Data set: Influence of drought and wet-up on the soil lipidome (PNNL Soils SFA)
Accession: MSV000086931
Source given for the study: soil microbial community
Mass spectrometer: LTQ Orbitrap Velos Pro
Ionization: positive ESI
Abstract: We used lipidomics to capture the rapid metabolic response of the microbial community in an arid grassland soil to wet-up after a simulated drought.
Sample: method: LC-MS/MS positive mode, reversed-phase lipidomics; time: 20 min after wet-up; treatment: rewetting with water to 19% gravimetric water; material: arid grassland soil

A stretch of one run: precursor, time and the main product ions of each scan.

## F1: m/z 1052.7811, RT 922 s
132.1013 <10000>
181.8546 <1867>
208.0545 <2179>
239.0428 <1903>
254.7710 <2713>
296.1965 <2545>
364.1108 <1945>
421.8351 <1857>
452.4937 <1878>
455.3062 <1836>
535.0173 <2163>
674.5374 <2478>
731.0685 <2147>
828.4745 <1829>

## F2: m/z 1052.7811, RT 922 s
609.1013 <593>
610.3612 <1520>
611.4816 <917>
627.3450 <4417>
628.4575 <9292>
629.4986 <7313>
720.8488 <481>
921.8327 <543>
1008.9772 <452>
1016.1722 <463>
1017.1238 <900>
1020.8278 <772>
1034.7872 <10000>
1035.7856 <1863>

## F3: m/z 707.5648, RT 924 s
109.1007 <315>
132.1016 <880>
199.1800 <3208>
200.1641 <539>
227.1748 <1443>
245.1854 <4077>
350.3046 <718>
368.3150 <685>
435.3934 <10000>
449.4093 <435>
463.3880 <9609>
480.4141 <349>
481.3979 <595>
563.5143 <596>

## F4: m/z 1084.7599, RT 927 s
201.1206 <779>
204.1468 <604>
266.2929 <642>
301.2742 <651>
348.1236 <654>
493.3982 <1262>
553.7269 <649>
578.4899 <2031>
606.4805 <1182>
625.3608 <698>
657.7368 <748>
674.4988 <722>
902.2433 <781>
1084.7562 <10000>

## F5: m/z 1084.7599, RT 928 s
592.3734 <549>
625.5151 <437>
643.4340 <4377>
647.4102 <149>
657.5014 <139>
661.4167 <10000>
662.3799 <180>
675.5200 <555>
679.4609 <244>
901.8140 <183>
919.6442 <317>
1066.8223 <2334>

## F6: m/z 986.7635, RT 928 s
968.8565 <10000>

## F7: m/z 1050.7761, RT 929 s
132.1015 <10000>
257.2836 <446>
267.1595 <534>
296.0655 <537>
397.3813 <473>
458.9186 <562>
479.2051 <481>
493.3958 <720>
514.3957 <550>
573.3215 <487>
739.9375 <505>
772.0071 <468>
803.1957 <589>
985.5707 <555>

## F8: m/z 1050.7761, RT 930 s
609.5649 <2014>
627.4489 <10000>
641.4636 <341>
719.7071 <246>
774.6273 <267>
937.8117 <297>
982.6344 <225>
988.3841 <199>
990.8932 <228>
1014.7629 <259>
1018.7064 <246>
1020.2701 <316>
1032.8994 <3093>
1034.0649 <209>

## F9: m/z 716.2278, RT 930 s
223.0628 <1539>
237.0787 <6582>
266.9984 <2285>
281.0505 <3313>
282.2786 <1946>
285.0089 <1805>
299.0613 <1053>
300.2887 <1066>
341.0169 <6025>
353.3411 <1064>
355.0692 <10000>
359.0279 <2349>
429.0877 <1400>
662.6066 <1360>

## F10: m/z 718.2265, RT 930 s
371.0547 <1711>
373.0875 <1895>
429.0741 <3672>
430.0934 <3259>
431.0598 <7949>
445.1060 <1910>
446.1231 <1718>
447.0694 <5049>
668.5443 <4409>
669.1780 <10000>
681.6280 <2590>
683.0811 <7920>
699.6127 <9033>
700.5760 <5444>

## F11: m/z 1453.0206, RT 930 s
1277.0691 <10000>
1278.0271 <9636>

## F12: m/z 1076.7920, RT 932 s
409.1492 <168>
496.4187 <207>
540.4279 <200>
609.3923 <1774>
627.4274 <10000>
655.5995 <326>
770.9324 <181>
945.0840 <173>
945.7693 <269>
963.8557 <197>
1040.9504 <486>
1041.8043 <203>
1058.7993 <3035>
1059.8090 <781>

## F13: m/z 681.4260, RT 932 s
381.3831 <1293>
457.1764 <1290>
481.2130 <1892>
495.2681 <1011>
513.2390 <10000>
535.2962 <1947>
537.2753 <3350>
569.3015 <4895>
591.3589 <2017>
593.3382 <1242>
625.3644 <921>
639.5665 <1008>
645.6287 <778>
647.4207 <1426>

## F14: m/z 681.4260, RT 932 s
237.0287 <234>
569.3599 <1586>
591.4521 <327>
625.4086 <10000>
626.1224 <261>
639.7095 <249>
645.6880 <328>
647.4729 <1099>
662.6808 <494>
663.6278 <1655>

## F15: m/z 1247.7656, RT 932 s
556.4454 <679>
692.4394 <1160>
714.4865 <434>
733.5603 <1395>
839.6405 <1896>
846.4847 <5186>
861.5021 <640>
952.5255 <6631>
1099.6809 <10000>
1162.0010 <969>
1178.8925 <412>
1215.8676 <957>
1229.3566 <1292>
1230.0292 <4104>

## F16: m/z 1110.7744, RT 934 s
592.4739 <395>
625.4622 <556>
643.4454 <4443>
657.5020 <406>
661.4144 <10000>
662.2299 <267>
675.4509 <906>
679.5415 <240>
832.6415 <125>
945.7390 <437>
1052.8545 <271>
1074.9594 <138>
1092.3191 <184>
1092.9248 <2395>

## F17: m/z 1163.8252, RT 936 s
624.6110 <661>
717.5820 <668>
742.6041 <713>
801.8362 <952>
885.6725 <1386>
968.6729 <1038>
1009.7454 <1012>
1066.0267 <653>
1095.7411 <1012>
1127.8922 <3318>
1131.8871 <1361>
1134.8081 <689>
1145.3690 <3000>
1146.0533 <10000>

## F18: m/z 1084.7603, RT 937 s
592.3008 <555>
625.4904 <401>
629.1218 <128>
643.3984 <4368>
647.3692 <351>
661.4319 <10000>
662.8387 <189>
679.4147 <351>
806.7268 <122>
901.6681 <280>
919.7414 <405>
1048.8566 <126>
1056.8369 <122>
1066.8838 <2231>

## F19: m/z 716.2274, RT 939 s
149.0452 <512>
184.0729 <6118>
221.0836 <536>
223.0631 <1043>
237.0787 <6152>
266.9986 <1691>
281.0506 <3240>
285.0089 <1492>
299.0615 <882>
341.0169 <5752>
355.0692 <10000>
359.0273 <2061>
371.1003 <492>
429.0881 <1433>

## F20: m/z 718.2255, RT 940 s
357.0408 <1663>
373.0922 <1603>
429.0870 <3999>
430.1470 <3418>
431.1106 <7871>
445.1584 <1947>
447.1097 <4370>
653.0803 <2422>
668.6187 <3083>
669.2438 <10000>
681.6984 <1647>
683.1387 <8091>
699.6530 <9507>
700.6194 <7959>

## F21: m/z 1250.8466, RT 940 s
515.2989 <468>
827.5635 <682>
837.6411 <1615>
903.7219 <417>
954.8557 <705>
1046.8550 <441>
1101.7626 <431>
1163.8057 <456>
1165.0499 <978>
1197.4371 <417>
1214.9340 <1434>
1215.9615 <655>
1232.8931 <10000>
1233.9775 <3161>

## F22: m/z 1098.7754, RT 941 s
643.4993 <1461>
649.4077 <352>
661.3911 <10000>
671.4539 <946>
675.4403 <597>
689.5140 <3252>
933.7737 <515>
967.8105 <276>
985.9726 <436>
986.9368 <278>
1054.8263 <292>
1066.7335 <278>
1070.8983 <280>
1080.7833 <3904>

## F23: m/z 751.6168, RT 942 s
435.4504 <179>
436.4730 <195>
605.6628 <1012>
629.6307 <2253>
633.5984 <563>
647.6174 <10000>
648.2864 <311>
651.5626 <376>
665.6177 <4248>
691.6407 <495>
709.6510 <5039>
715.6884 <161>
732.7394 <574>
733.6326 <4983>

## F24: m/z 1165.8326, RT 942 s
737.6358 <413>
852.6887 <428>
887.6592 <500>
1071.8684 <525>
1077.8478 <398>
1096.7690 <401>
1097.7244 <1215>
1107.8525 <801>
1121.9691 <431>
1129.5126 <619>
1130.1173 <805>
1133.9259 <999>
1147.9504 <10000>
1149.0815 <580>

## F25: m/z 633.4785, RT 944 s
331.1744 <1087>
349.2086 <1985>
492.5128 <793>
493.4390 <525>
509.3289 <702>
547.3872 <481>
565.3916 <2583>
577.3024 <1480>
591.5975 <724>
597.5576 <1355>
601.4171 <374>
614.8248 <1182>
615.5687 <10000>
616.4932 <400>

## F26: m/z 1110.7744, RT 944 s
592.3358 <385>
625.3918 <503>
643.4424 <3816>
657.3156 <166>
660.1950 <144>
661.4114 <10000>
675.5872 <555>
679.4116 <209>
927.6411 <187>
945.6699 <280>
1052.9143 <286>
1074.8135 <200>
1092.7717 <2184>
1110.7670 <2798>

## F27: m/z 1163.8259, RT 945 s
587.5061 <843>
851.5590 <578>
853.5427 <588>
939.9542 <522>
947.9771 <533>
1028.9780 <800>
1069.7747 <825>
1087.7764 <1236>
1099.8975 <1415>
1107.5433 <690>
1127.8398 <990>
1128.7133 <578>
1131.7784 <1495>
1145.9283 <10000>

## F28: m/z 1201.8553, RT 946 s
653.5834 <431>
773.5788 <433>
927.1238 <454>
1118.0369 <728>
1132.6427 <503>
1133.8654 <421>
1141.8320 <1410>
1143.8007 <850>
1158.0082 <386>
1165.7994 <1237>
1169.8301 <549>
1173.7991 <599>
1183.8127 <10000>
1184.7542 <558>

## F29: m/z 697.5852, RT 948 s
250.1592 <834>
430.3558 <324>
498.4791 <625>
566.5424 <984>
592.6370 <441>
630.5936 <1273>
639.6784 <627>
648.5981 <10000>
649.3735 <350>
661.0024 <359>
661.6993 <930>
678.6580 <1315>
679.6524 <5713>
680.6031 <1112>

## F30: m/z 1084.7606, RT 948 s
592.3748 <376>
615.3863 <1609>
625.4389 <319>
629.4561 <495>
633.3767 <1815>
643.4406 <4180>
647.4176 <934>
661.4252 <10000>
679.4707 <267>
719.4791 <169>
919.7937 <396>
1048.8483 <297>
1066.8412 <3276>
1084.7694 <4221>
